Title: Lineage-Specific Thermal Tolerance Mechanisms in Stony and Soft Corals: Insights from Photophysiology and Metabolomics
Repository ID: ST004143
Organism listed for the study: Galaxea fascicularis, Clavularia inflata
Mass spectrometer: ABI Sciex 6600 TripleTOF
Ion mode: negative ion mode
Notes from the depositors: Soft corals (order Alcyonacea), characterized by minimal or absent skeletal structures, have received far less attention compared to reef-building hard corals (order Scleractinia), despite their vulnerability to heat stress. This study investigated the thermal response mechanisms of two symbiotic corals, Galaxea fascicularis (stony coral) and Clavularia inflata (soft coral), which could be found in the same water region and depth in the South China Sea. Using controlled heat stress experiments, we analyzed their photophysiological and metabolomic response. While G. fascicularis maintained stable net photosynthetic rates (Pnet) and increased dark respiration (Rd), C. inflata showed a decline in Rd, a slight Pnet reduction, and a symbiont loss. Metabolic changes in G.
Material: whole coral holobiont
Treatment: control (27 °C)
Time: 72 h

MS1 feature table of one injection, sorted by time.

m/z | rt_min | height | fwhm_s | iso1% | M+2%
244.094 | 5.12 | 6.4e5 | 3 | - | -
99.020 | 5.13 | 1.0e7 | 5 | - | -
102.056 | 5.14 | 9.1e5 | 4 | - | -
157.098 | 5.16 | 3.2e6 | 5 | 7 | -
113.036 | 5.16 | 2.2e6 | 201 | - | -
181.072 | 5.16 | 1.5e6 | 7 | - | -
178.044 | 5.16 | 1.5e6 | 15 | 20 | -
304.034 | 5.16 | 7.2e5 | 3 | - | -
127.051 | 5.17 | 5.6e6 | 4 | 6 | -
367.208 | 5.17 | 2.9e6 | 3 | 18 | -
314.121 | 5.17 | 2.9e6 | 4 | 18 | 16
254.112 | 5.17 | 2.6e6 | 5 | 13 | -
330.098 | 5.17 | 2.6e6 | 5 | 13 | -
427.216 | 5.17 | 1.1e6 | 3 | - | -
143.083 | 5.17 | 9.2e5 | 5 | - | -
472.110 | 5.17 | 8.4e5 | 5 | 32 | -
396.124 | 5.17 | 7.7e5 | 5 | - | -
105.019 | 5.17 | 7.4e5 | 18 | - | -
443.194 | 5.17 | 7.3e5 | 3 | - | -
270.085 | 5.17 | 6.6e5 | 7 | - | -
456.132 | 5.17 | 6.5e5 | 4 | - | -
99.009 | 5.18 | 1.0e6 | 7 | - | -
315.040 | 5.18 | 8.7e5 | 5 | - | -
209.042 | 5.18 | 7.4e5 | 5 | - | -
412.102 | 5.18 | 6.4e5 | 5 | - | -
331.071 | 5.19 | 4.8e6 | 3 | 13 | -
182.032 | 5.19 | 1.0e6 | 4 | - | -
168.981 | 5.20 | 7.6e5 | 3 | - | -
197.808 | 5.21 | 3.4e6 | 3 | - | -
195.811 | 5.21 | 2.9e6 | 3 | - | -
181.029 | 5.21 | 6.3e5 | 3 | - | -
341.999 | 5.22 | 7.0e5 | 9 | - | -
359.015 | 5.23 | 2.7e6 | 22 | - | -
374.992 | 5.23 | 1.4e6 | 22 | 12 | -
154.947 | 5.23 | 7.2e5 | 9 | - | -
99.020 | 5.24 | 9.8e6 | 9 | - | -
141.031 | 5.24 | 1.3e6 | 6 | - | -
236.990 | 5.24 | 1.1e6 | 26 | - | -
199.098 | 5.24 | 1.0e6 | 3 | - | -
195.906 | 5.24 | 8.1e5 | 7 | - | -
194.906 | 5.25 | 5.0e6 | 5 | - | -
159.041 | 5.25 | 3.5e6 | 5 | - | -
144.030 | 5.28 | 3.0e6 | 4 | - | -
205.000 | 5.28 | 2.1e6 | 27 | - | -
154.966 | 5.28 | 1.7e6 | 4 | - | -
168.015 | 5.28 | 1.2e6 | 42 | - | -
441.018 | 5.28 | 7.1e5 | 8 | - | -
325.089 | 5.29 | 7.2e5 | 3 | - | -
283.029 | 5.30 | 1.5e6 | 25 | - | -
183.078 | 5.30 | 1.2e6 | 4 | - | -
486.250 | 5.30 | 1.0e6 | 7 | - | -
225.088 | 5.30 | 7.5e5 | 5 | - | -
222.044 | 5.31 | 1.7e6 | 3 | - | -
102.020 | 5.31 | 1.1e6 | 4 | - | -
228.088 | 5.31 | 1.1e6 | 4 | - | -
204.051 | 5.31 | 8.8e5 | 5 | - | -
193.986 | 5.31 | 6.9e5 | 3 | - | -
256.094 | 5.32 | 1.0e7 | 3 | 10 | -
407.000 | 5.32 | 3.1e6 | 4 | 14 | -
99.009 | 5.32 | 1.1e6 | 11 | - | -
212.104 | 5.32 | 7.7e5 | 3 | - | -
122.976 | 5.33 | 3.0e6 | 3 | - | -
265.094 | 5.33 | 2.9e6 | 3 | - | -
229.108 | 5.33 | 2.4e6 | 3 | - | -
311.122 | 5.33 | 1.5e6 | 6 | - | -
217.083 | 5.33 | 1.2e6 | 3 | - | -
268.094 | 5.33 | 1.1e6 | 3 | - | -
441.142 | 5.33 | 6.5e5 | 4 | - | -
295.119 | 5.34 | 1.1e7 | 4 | 17 | -
398.167 | 5.34 | 6.5e6 | 3 | 16 | -
251.129 | 5.34 | 6.0e6 | 4 | 13 | -
311.110 | 5.34 | 5.9e6 | 5 | 21 | 24
243.992 | 5.34 | 4.4e6 | 8 | 11 | -
242.035 | 5.34 | 3.4e6 | 11 | 11 | -
231.099 | 5.34 | 2.0e6 | 3 | - | -
302.056 | 5.34 | 1.6e6 | 10 | - | -
103.004 | 5.34 | 1.3e6 | 12 | - | -
393.100 | 5.34 | 1.1e6 | 7 | 34 | -
396.127 | 5.34 | 9.7e5 | 5 | - | -
226.156 | 5.34 | 9.3e5 | 5 | - | -
387.109 | 5.34 | 8.0e5 | 6 | - | -
145.064 | 5.34 | 7.9e5 | 4 | - | -
500.133 | 5.34 | 7.8e5 | 6 | 37 | 52
469.115 | 5.34 | 7.0e5 | 7 | - | -
220.046 | 5.34 | 6.6e5 | 9 | - | -
82.041 | 5.35 | 5.1e6 | 17 | - | -
289.070 | 5.35 | 4.8e6 | 4 | 10 | 33
242.044 | 5.35 | 2.8e6 | 3 | - | -
145.014 | 5.35 | 2.6e6 | 7 | - | -
101.024 | 5.35 | 2.4e6 | 9 | - | -
163.025 | 5.35 | 1.4e6 | 24 | - | -
515.179 | 5.35 | 1.3e6 | 3 | - | -
316.088 | 5.35 | 7.9e5 | 5 | - | -
420.136 | 5.35 | 7.1e5 | 3 | - | -
296.099 | 5.35 | 6.2e5 | 3 | - | -
226.057 | 5.36 | 6.6e6 | 13 | 14 | 14
327.087 | 5.36 | 9.4e5 | 6 | - | -
166.048 | 5.36 | 6.4e5 | 8 | - | -
409.077 | 5.38 | 9.4e5 | 8 | - | -
240.015 | 5.38 | 9.2e5 | 9 | - | -
